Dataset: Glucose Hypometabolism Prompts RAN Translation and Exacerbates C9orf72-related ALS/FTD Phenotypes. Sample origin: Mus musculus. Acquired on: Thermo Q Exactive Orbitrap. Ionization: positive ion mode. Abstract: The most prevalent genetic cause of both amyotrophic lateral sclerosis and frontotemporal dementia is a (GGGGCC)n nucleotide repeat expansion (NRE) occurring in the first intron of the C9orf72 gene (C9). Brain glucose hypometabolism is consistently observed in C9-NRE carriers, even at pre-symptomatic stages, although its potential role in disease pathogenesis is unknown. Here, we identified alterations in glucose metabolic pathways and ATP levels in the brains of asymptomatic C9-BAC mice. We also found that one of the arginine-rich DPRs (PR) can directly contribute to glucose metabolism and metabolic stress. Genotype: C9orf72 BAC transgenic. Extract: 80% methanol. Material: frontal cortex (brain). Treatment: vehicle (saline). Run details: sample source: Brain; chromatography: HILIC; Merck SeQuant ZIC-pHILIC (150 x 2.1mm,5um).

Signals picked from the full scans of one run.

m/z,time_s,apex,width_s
389.048,723,7.1e4,12
210.075,723,6.4e4,12
257.041,723,6.3e4,13
179.063,723,6.1e4,62
296.054,723,5.9e4,16
185.114,723,5.8e4,24
353.990,723,5.1e4,7
122.060,723,4.6e4,66
199.107,723,3.3e4,94
84.057,723,3.1e4,24
297.033,723,2.7e4,11
500.089,724,1.1e5,11
484.274,724,6.9e4,22
169.079,724,6.4e4,366
79.989,724,6.1e4,18
466.060,724,5.5e4,12
176.091,724,2.8e4,175
342.068,725,1.7e5,13
212.042,725,1.3e5,12
569.053,725,1.1e5,11
309.164,725,1.0e5,22
347.024,725,9.1e4,12
239.031,725,5.2e4,11
213.047,725,4.5e4,11
241.128,725,3.5e4,13
198.075,725,2.9e4,13
216.160,725,2.7e4,8
219.097,726,2.6e5,11
194.048,726,8.8e4,17
319.123,726,4.8e4,17
227.114,726,4.2e4,17
122.081,726,4.0e4,13
278.097,726,3.9e4,13
150.058,726,3.9e4,53
450.017,728,2.6e5,12
221.076,728,1.7e5,16
395.066,728,7.7e4,18
167.081,728,6.9e4,357
132.065,728,6.9e4,114
506.012,728,5.4e4,10
127.050,728,5.4e4,354
126.091,728,4.7e4,351
256.164,728,3.2e4,22
216.086,729,3.7e5,11
615.152,729,8.5e4,12
257.148,729,5.6e4,107
855.061,729,3.5e4,5
444.199,729,3.1e4,6
520.180,729,3.0e4,12
108.068,729,2.8e4,81
193.133,729,2.6e4,54
239.138,730,1.4e5,177
245.041,730,4.8e4,10
234.109,730,4.8e4,11
125.107,730,4.8e4,334
263.052,730,3.9e4,6
227.060,730,2.9e4,17
401.246,730,2.5e4,17
220.018,731,1.9e5,24
338.075,731,1.8e5,13
357.054,731,8.1e4,11
285.068,731,7.8e4,11
346.039,731,6.5e4,11
405.198,731,4.8e4,25
383.216,731,4.5e4,36
451.020,731,2.9e4,8
113.090,731,2.6e4,12
232.117,731,2.2e4,9
140.001,731,2.0e4,11
246.133,731,2.0e4,9
141.090,731,2.0e4,49
215.102,731,1.9e4,9
241.048,732,3.0e5,13
271.035,732,5.9e4,13
588.084,732,3.8e4,10
245.076,732,3.0e4,9
224.185,732,2.9e4,324
125.090,732,2.2e4,78
263.030,732,2.2e4,6
177.102,734,3.6e5,22
205.118,734,3.3e5,11
469.048,734,1.1e5,12
392.286,734,3.6e4,331
153.077,734,3.2e4,185
340.027,734,2.8e4,10
200.164,734,2.1e4,10
248.169,735,6.3e4,107
263.086,735,5.4e4,17
290.144,735,5.1e4,7
160.096,735,4.9e4,23
828.254,735,3.9e4,5
709.789,735,3.7e4,12
188.127,735,2.7e4,331
100.039,735,2.7e4,189
237.107,736,6.6e4,11
710.076,736,4.9e4,15
524.101,736,4.4e4,7
92.070,736,2.4e4,6
749.104,736,2.2e4,9
630.068,737,1.3e5,14
